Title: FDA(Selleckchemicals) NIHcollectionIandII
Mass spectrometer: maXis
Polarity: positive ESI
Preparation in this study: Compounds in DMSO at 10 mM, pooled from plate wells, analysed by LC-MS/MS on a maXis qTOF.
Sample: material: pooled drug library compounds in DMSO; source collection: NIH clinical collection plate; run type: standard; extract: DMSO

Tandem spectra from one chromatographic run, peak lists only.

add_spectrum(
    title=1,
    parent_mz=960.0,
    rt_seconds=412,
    Mz=[135.0, 217.1, 227.0, 379.1, 424.9, 580.7, 668.9, 741.3, 756.1, 856.0, 958.0, 960.0],
    intensity=[7, 9, 8, 7, 7, 8, 7, 9, 7, 8, 7, 100]
)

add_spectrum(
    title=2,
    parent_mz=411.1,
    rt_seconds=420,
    Mz=[244.0, 319.8, 354.0, 368.1, 371.2, 372.2, 383.2, 385.4, 393.8, 409.3, 411.1, 411.2],
    intensity=[5, 6, 6, 6, 11, 4, 6, 9, 7, 5, 100, 4]
)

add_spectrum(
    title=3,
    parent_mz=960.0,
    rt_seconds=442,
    Mz=[227.0, 329.1, 362.9, 650.2, 844.3, 845.9, 848.7, 880.2, 911.2, 958.0, 960.0, 960.1, 960.2],
    intensity=[8, 6, 9, 8, 7, 7, 6, 6, 7, 5, 100, 6, 7]
)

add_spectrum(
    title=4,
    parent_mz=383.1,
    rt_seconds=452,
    Mz=[125.0, 185.0, 236.0, 255.0, 260.2, 290.1, 322.9, 341.1, 380.3, 381.0, 381.3, 382.9, 383.0, 383.1, 383.2, 383.3, 383.3],
    intensity=[4, 5, 5, 4, 8, 6, 5, 4, 5, 5, 7, 5, 4, 100, 8, 6, 12]
)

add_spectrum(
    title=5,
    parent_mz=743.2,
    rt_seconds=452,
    Mz=[383.1, 384.1, 385.1, 386.1, 401.1],
    intensity=[100, 26, 30, 6, 5]
)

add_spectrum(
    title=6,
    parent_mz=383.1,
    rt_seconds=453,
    Mz=[87.4, 111.0, 125.0, 139.0, 141.0, 152.1, 195.5, 233.0, 234.0, 235.0, 297.1, 321.1, 335.8, 357.0, 359.0, 363.1, 378.0, 383.1],
    intensity=[1, 1, 2, 2, 2, 1, 1, 1, 2, 2, 1, 1, 1, 1, 1, 2, 2, 100]
)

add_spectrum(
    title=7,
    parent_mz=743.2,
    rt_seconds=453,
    Mz=[383.1, 384.1, 385.1, 386.1, 401.1],
    intensity=[100, 19, 26, 4, 3]
)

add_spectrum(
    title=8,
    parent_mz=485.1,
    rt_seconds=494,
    Mz=[81.9, 108.0, 133.1, 159.0, 168.1, 172.0, 221.9, 265.3, 293.9, 304.2, 404.9, 478.7, 482.3, 482.3, 482.9, 483.3, 485.0, 485.1],
    intensity=[3, 2, 3, 2, 2, 2, 3, 2, 2, 2, 2, 2, 2, 3, 3, 2, 3, 100]
)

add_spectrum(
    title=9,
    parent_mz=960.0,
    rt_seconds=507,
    Mz=[141.0, 159.0, 227.0, 318.7, 332.8, 531.1, 676.1, 716.7, 773.6, 831.8, 837.3, 850.1, 859.1, 882.8, 890.9, 909.8, 921.8, 960.0],
    intensity=[12, 8, 16, 14, 10, 10, 8, 9, 8, 9, 9, 10, 8, 8, 9, 9, 9, 100]
)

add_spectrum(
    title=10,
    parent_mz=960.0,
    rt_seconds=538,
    Mz=[227.0, 230.9, 253.1, 295.9, 430.9, 435.2, 560.9, 584.7, 686.3, 728.0, 789.1, 840.7, 845.9, 855.8, 858.7, 864.8, 959.8, 960.0],
    intensity=[12, 7, 8, 8, 8, 7, 6, 7, 7, 8, 8, 9, 6, 8, 8, 7, 8, 100]
)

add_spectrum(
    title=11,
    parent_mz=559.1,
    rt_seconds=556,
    Mz=[226.9, 287.0, 288.9, 301.2, 302.2, 352.9, 353.9, 359.0, 408.0, 470.3, 525.8, 539.1, 540.9, 555.1, 559.0, 559.1, 559.4, 559.5],
    intensity=[2, 2, 2, 2, 2, 2, 2, 2, 2, 2, 3, 2, 3, 2, 3, 100, 7, 4]
)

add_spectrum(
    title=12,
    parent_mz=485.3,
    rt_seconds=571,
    Mz=[129.6, 159.0, 235.1, 268.1, 326.7, 327.1, 350.0, 441.1, 467.2, 468.3, 483.8, 485.1, 485.3],
    intensity=[10, 10, 10, 8, 11, 12, 8, 7, 8, 10, 10, 8, 100]
)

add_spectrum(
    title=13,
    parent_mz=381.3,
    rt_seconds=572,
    Mz=[183.1, 227.0, 243.9, 312.8, 337.9, 379.2, 379.3, 379.3, 381.0, 381.0, 381.1, 381.3],
    intensity=[6, 5, 7, 6, 7, 6, 6, 6, 6, 5, 7, 100]
)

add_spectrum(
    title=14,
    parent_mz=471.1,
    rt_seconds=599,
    Mz=[113.8, 116.1, 128.1, 133.0, 146.1, 167.9, 172.1, 173.1, 174.1, 270.0, 286.0, 343.1, 349.1, 396.2, 397.2, 469.3, 471.1, 471.3],
    intensity=[4, 13, 3, 4, 3, 4, 18, 4, 3, 4, 4, 4, 3, 5, 3, 6, 100, 14]
)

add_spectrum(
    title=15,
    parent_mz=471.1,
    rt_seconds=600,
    Mz=[94.5, 105.4, 116.1, 135.0, 172.1, 173.1, 191.1, 208.1, 239.1, 268.0, 288.0, 290.0, 329.9, 395.2, 471.1, 471.2, 471.3, 471.4],
    intensity=[2, 2, 12, 2, 20, 2, 2, 2, 2, 2, 4, 2, 2, 4, 100, 2, 5, 3]
)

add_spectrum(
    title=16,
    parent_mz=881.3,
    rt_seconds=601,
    Mz=[106.3, 107.6, 128.1, 159.0, 172.1, 173.1, 280.1, 350.9, 471.1, 472.1, 473.1, 473.5, 474.1, 475.1, 476.1, 477.1, 498.9, 556.0],
    intensity=[4, 4, 4, 6, 16, 4, 3, 4, 100, 20, 63, 4, 13, 20, 4, 4, 3, 5]
)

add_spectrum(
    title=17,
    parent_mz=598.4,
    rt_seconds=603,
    Mz=[159.0, 227.0, 362.9, 380.9, 489.0, 505.1, 505.2, 518.9, 553.2, 560.8, 563.3, 587.8, 588.4, 595.9, 595.9, 596.4, 598.4, 598.5],
    intensity=[4, 12, 7, 5, 5, 4, 4, 6, 5, 5, 5, 6, 6, 4, 6, 6, 100, 5]
)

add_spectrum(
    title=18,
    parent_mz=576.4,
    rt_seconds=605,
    Mz=[133.1, 144.1, 159.0, 188.1, 227.0, 267.9, 270.0, 288.9, 293.2, 442.9, 498.9, 506.4, 511.3, 553.4, 555.2, 574.4, 574.4, 576.4],
    intensity=[8, 5, 9, 8, 6, 7, 7, 5, 5, 6, 6, 6, 5, 5, 6, 12, 5, 100]
)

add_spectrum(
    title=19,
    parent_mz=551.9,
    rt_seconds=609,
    Mz=[209.0, 227.0, 295.2, 326.0, 349.2, 358.8, 380.3, 498.9, 519.0, 528.0, 528.1, 528.5, 529.0, 531.4, 543.4, 543.9, 548.8, 551.9],
    intensity=[52, 42, 47, 45, 47, 43, 55, 43, 59, 45, 48, 52, 45, 45, 94, 42, 42, 100]
)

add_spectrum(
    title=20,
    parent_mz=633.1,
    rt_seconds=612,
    Mz=[159.0, 227.0, 294.9, 362.9, 362.9, 363.9, 364.9, 366.5, 371.1, 430.9, 431.9, 432.9, 482.2, 498.9, 564.3, 632.9, 633.2, 633.4],
    intensity=[3, 11, 2, 2, 13, 2, 2, 2, 2, 8, 4, 2, 2, 2, 2, 2, 100, 2]
)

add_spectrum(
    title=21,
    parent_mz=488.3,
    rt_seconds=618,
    Mz=[226.9, 228.0, 236.1, 240.9, 254.7, 282.9, 295.0, 375.3, 419.3, 432.5, 452.3, 477.3, 477.8, 485.1, 485.3, 486.3, 488.1, 488.3],
    intensity=[10, 6, 5, 4, 9, 8, 7, 6, 5, 5, 6, 5, 5, 6, 6, 5, 6, 100]
)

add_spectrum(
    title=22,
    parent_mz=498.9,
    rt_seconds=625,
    Mz=[159.0, 169.0, 191.0, 227.0, 245.1, 294.9, 296.9, 304.0, 362.9, 388.9, 415.5, 430.9, 431.9, 460.2, 467.3, 491.9, 496.3, 498.8],
    intensity=[18, 7, 6, 100, 6, 18, 8, 9, 12, 6, 7, 11, 7, 6, 6, 7, 9, 7]
)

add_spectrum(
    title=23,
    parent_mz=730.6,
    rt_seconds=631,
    Mz=[226.9, 294.9, 307.1, 325.8, 360.3, 393.3, 394.3, 395.3, 396.3, 396.9, 524.8, 571.4, 598.9, 644.1, 705.7, 728.5, 730.5, 731.0],
    intensity=[10, 3, 3, 5, 3, 100, 12, 8, 3, 3, 5, 3, 4, 4, 5, 3, 3, 4]
)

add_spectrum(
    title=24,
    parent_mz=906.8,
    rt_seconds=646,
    Mz=[159.0, 166.1, 216.9, 227.0, 362.9, 420.9, 430.9, 431.0, 434.9, 498.9, 566.9, 592.9, 634.9, 702.9, 703.9, 770.9, 782.4, 838.8],
    intensity=[13, 8, 8, 100, 17, 7, 14, 9, 7, 12, 10, 7, 9, 15, 9, 19, 9, 9]
)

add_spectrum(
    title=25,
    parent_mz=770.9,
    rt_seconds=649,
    Mz=[159.0, 173.1, 227.0, 228.0, 248.6, 305.9, 362.9, 363.9, 430.9, 487.5, 498.9, 541.4, 566.9, 567.9, 568.9, 634.9, 702.9, 770.9],
    intensity=[40, 8, 100, 16, 8, 9, 41, 8, 52, 8, 60, 8, 53, 9, 8, 43, 16, 10]
)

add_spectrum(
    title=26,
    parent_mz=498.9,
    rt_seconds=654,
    Mz=[64.6, 80.1, 159.0, 161.1, 184.9, 186.4, 227.0, 228.0, 229.0, 261.1, 362.9, 363.9, 429.4, 430.9, 434.9, 439.1, 496.3, 498.8],
    intensity=[7, 9, 22, 9, 7, 7, 100, 13, 7, 6, 43, 6, 8, 11, 7, 7, 8, 7]
)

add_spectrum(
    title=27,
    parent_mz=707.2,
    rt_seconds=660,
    Mz=[159.0, 227.0, 228.0, 244.2, 263.1, 281.9, 341.0, 344.6, 362.9, 372.8, 430.9, 431.9, 499.9, 568.9, 594.1, 707.0, 707.2, 707.5],
    intensity=[5, 15, 3, 3, 4, 3, 3, 4, 3, 2, 4, 3, 3, 5, 3, 3, 100, 3]
)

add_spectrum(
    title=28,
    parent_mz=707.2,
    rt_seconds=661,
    Mz=[159.0, 226.9, 228.0, 242.9, 247.8, 273.1, 311.9, 352.9, 362.9, 369.2, 410.3, 432.9, 634.9, 704.5, 705.5, 705.5, 707.2, 707.3],
    intensity=[7, 13, 6, 4, 4, 4, 4, 6, 9, 4, 4, 6, 5, 4, 8, 4, 100, 6]
)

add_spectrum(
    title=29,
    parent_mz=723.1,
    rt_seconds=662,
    Mz=[135.0, 159.0, 161.0, 200.9, 227.0, 291.2, 295.3, 319.2, 325.7, 329.3, 338.2, 362.9, 447.9, 719.5, 721.5, 723.1, 723.2, 723.5],
    intensity=[7, 14, 7, 8, 13, 7, 7, 10, 8, 9, 8, 19, 7, 11, 17, 100, 8, 10]
)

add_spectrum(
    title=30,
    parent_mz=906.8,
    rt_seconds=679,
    Mz=[118.3, 159.0, 226.7, 226.9, 271.0, 294.9, 362.9, 363.9, 498.9, 566.9, 570.9, 610.4, 634.9, 702.9, 747.3, 770.8, 771.9, 838.8],
    intensity=[8, 15, 8, 100, 9, 11, 23, 8, 16, 16, 7, 7, 27, 19, 7, 27, 7, 10]
)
